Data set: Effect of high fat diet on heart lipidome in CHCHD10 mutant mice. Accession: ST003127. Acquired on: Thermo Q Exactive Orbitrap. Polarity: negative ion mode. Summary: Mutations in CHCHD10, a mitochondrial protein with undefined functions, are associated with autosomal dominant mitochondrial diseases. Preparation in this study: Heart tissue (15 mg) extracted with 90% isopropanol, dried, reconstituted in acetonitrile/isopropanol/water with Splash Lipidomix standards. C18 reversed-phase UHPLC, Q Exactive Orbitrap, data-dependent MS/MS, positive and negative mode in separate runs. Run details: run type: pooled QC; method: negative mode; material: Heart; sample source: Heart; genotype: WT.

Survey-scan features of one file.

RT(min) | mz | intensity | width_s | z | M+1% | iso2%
17.87 | 875.5648 | 3.9e5 | 8 | - | - | -
17.87 | 1266.9835 | 2.2e5 | 26 | - | - | -
17.87 | 735.5178 | 1.7e5 | 8 | - | - | -
17.89 | 752.5236 | 4.2e5 | 21 | - | - | -
17.89 | 722.5139 | 3.7e5 | 9 | - | - | -
17.92 | 1574.1138 | 4.7e5 | 11 | - | - | -
17.92 | 864.6119 | 4.6e5 | 12 | - | - | -
17.92 | 865.6171 | 4.3e5 | 10 | - | - | -
17.92 | 225.0399 | 1.7e5 | 21 | - | - | -
17.94 | 220.1520 | 1.5e5 | 12 | - | - | -
17.97 | 219.9011 | 7.7e5 | 12 | - | - | -
17.97 | 778.5618 | 6.5e5 | 8 | 1 | 44 | -
17.97 | 1019.6697 | 6.3e5 | 11 | 1 | 26 | -
17.97 | 1008.5501 | 6.0e5 | 12 | - | - | -
17.97 | 219.7756 | 3.0e5 | 8 | - | - | -
17.99 | 877.9047 | 7.3e5 | 13 | 1 | 65 | -
17.99 | 879.2576 | 5.8e5 | 8 | - | - | -
17.99 | 962.5536 | 5.4e5 | 16 | - | - | -
18.01 | 872.5689 | 3.7e5 | 11 | - | - | -
18.01 | 219.5272 | 2.5e5 | 9 | - | - | -
18.01 | 734.5118 | 1.5e5 | 13 | - | - | -
18.03 | 890.5730 | 5.1e5 | 11 | - | - | -
18.03 | 930.5592 | 4.5e5 | 9 | - | - | -
18.03 | 1575.1177 | 3.7e5 | 15 | - | - | -
18.05 | 742.5306 | 5.7e5 | 12 | - | - | -
18.08 | 673.4806 | 7.6e5 | 17 | 1 | 49 | -
18.08 | 1543.1451 | 7.4e5 | 8 | 1 | 105 | 95
18.08 | 835.5695 | 2.1e5 | 8 | - | - | -
18.08 | 695.9946 | 8.0e4 | 10 | - | - | -
18.09 | 832.5113 | 5.6e5 | 10 | - | - | -
18.09 | 824.5814 | 3.1e5 | 16 | - | - | -
18.09 | 1538.0575 | 3.1e5 | 6 | 1 | 103 | 101
18.09 | 640.6246 | 2.3e5 | 8 | - | - | -
18.09 | 1502.1023 | 2.0e5 | 5 | - | - | -
18.11 | 863.6011 | 3.8e5 | 15 | - | - | -
18.11 | 827.5628 | 3.3e5 | 20 | - | - | -
18.11 | 814.5010 | 2.3e5 | 8 | - | - | -
18.14 | 1514.0542 | 9.2e5 | 5 | 1 | 95 | -
18.14 | 1565.9606 | 4.6e5 | 28 | - | - | -
18.14 | 311.1683 | 2.9e5 | 12 | - | - | -
18.14 | 231.9311 | 2.3e5 | 7 | - | - | -
18.14 | 379.2679 | 1.7e5 | 8 | - | - | -
18.14 | 690.0049 | 1.5e5 | 11 | - | - | -
18.16 | 694.9945 | 3.1e5 | 8 | - | - | -
18.16 | 699.4965 | 2.8e5 | 11 | - | - | -
18.16 | 1266.9823 | 2.2e5 | 12 | - | - | -
18.19 | 1446.0324 | 9.0e5 | 9 | 1 | 130 | 54
18.19 | 862.5971 | 7.8e5 | 20 | - | - | -
18.19 | 1524.0984 | 6.8e5 | 11 | 1 | 104 | 67
18.19 | 909.5980 | 3.9e5 | 6 | 1 | 63 | -
18.19 | 672.4976 | 3.8e5 | 12 | - | - | -
18.19 | 1471.0328 | 1.9e5 | 6 | - | - | -
18.19 | 833.5695 | 1.7e5 | 12 | - | - | -
18.21 | 894.5852 | 8.6e5 | 9 | - | - | -
18.21 | 1472.0469 | 8.3e5 | 9 | 1 | 101 | 45
18.21 | 236.1048 | 1.1e5 | 9 | - | - | -
18.24 | 816.5170 | 6.9e5 | 9 | 1 | 54 | -
18.24 | 1237.7800 | 4.5e5 | 12 | - | - | -
18.24 | 1498.0671 | 4.4e5 | 11 | 1 | 83 | -
18.24 | 1552.1191 | 3.6e5 | 9 | - | - | -
18.24 | 935.6133 | 2.4e5 | 9 | - | - | -
18.26 | 675.4968 | 4.9e5 | 11 | - | - | -
18.26 | 945.6560 | 3.9e5 | 8 | - | - | -
18.29 | 1253.0507 | 8.4e5 | 9 | 1 | 80 | -
18.29 | 1221.7834 | 8.0e5 | 14 | 1 | 79 | 40
18.29 | 928.5913 | 5.0e5 | 8 | 1 | 60 | -
18.29 | 1506.0880 | 4.5e5 | 11 | 1 | 86 | -
18.29 | 201.2719 | 1.3e5 | 6 | - | - | -
18.31 | 843.5872 | 6.0e5 | 9 | - | - | -
18.31 | 803.9744 | 5.2e5 | 9 | - | - | -
18.31 | 842.5913 | 5.2e5 | 12 | - | - | -
18.31 | 201.3974 | 4.0e5 | 11 | - | - | -
18.31 | 765.5671 | 3.8e5 | 9 | - | - | -
18.31 | 934.5355 | 3.6e5 | 11 | - | - | -
18.31 | 1479.1267 | 3.1e5 | 6 | - | - | -
18.34 | 715.5713 | 8.4e5 | 9 | 1 | 57 | -
18.34 | 1532.1070 | 5.4e5 | 9 | 1 | 123 | -
18.36 | 701.5125 | 8.5e5 | 12 | - | - | -
18.36 | 702.5164 | 6.9e5 | 6 | - | - | -
18.36 | 215.0095 | 3.7e5 | 8 | - | - | -
18.36 | 865.6148 | 3.6e5 | 15 | - | - | -
18.36 | 207.2571 | 2.5e5 | 8 | - | - | -
18.39 | 913.5819 | 8.6e5 | 12 | 1 | 61 | -
18.41 | 213.9014 | 4.9e5 | 9 | - | - | -
18.44 | 899.5842 | 6.0e5 | 9 | - | - | -
18.44 | 906.6222 | 3.8e5 | 11 | - | - | -
18.46 | 728.5243 | 9.3e5 | 9 | - | - | -
18.46 | 893.6097 | 3.1e5 | 12 | - | - | -
18.49 | 902.5906 | 8.1e5 | 6 | - | - | -
18.49 | 1522.1393 | 4.6e5 | 7 | - | - | -
18.51 | 890.4663 | 8.8e5 | 7 | - | - | -
18.51 | 327.2323 | 3.7e5 | 9 | - | - | -
18.54 | 1558.0862 | 5.2e5 | 9 | - | - | -
18.54 | 1543.0909 | 4.7e5 | 13 | - | - | -
18.56 | 853.5352 | 8.6e5 | 12 | - | - | -
18.56 | 792.1232 | 6.6e5 | 13 | 2 | 115 | -
18.56 | 978.6265 | 5.0e5 | 16 | - | - | -
18.59 | 1516.0694 | 9.2e5 | 7 | 1 | 70 | -
18.59 | 1553.0719 | 7.6e5 | 7 | - | - | -
18.59 | 231.9312 | 2.1e5 | 7 | - | - | -
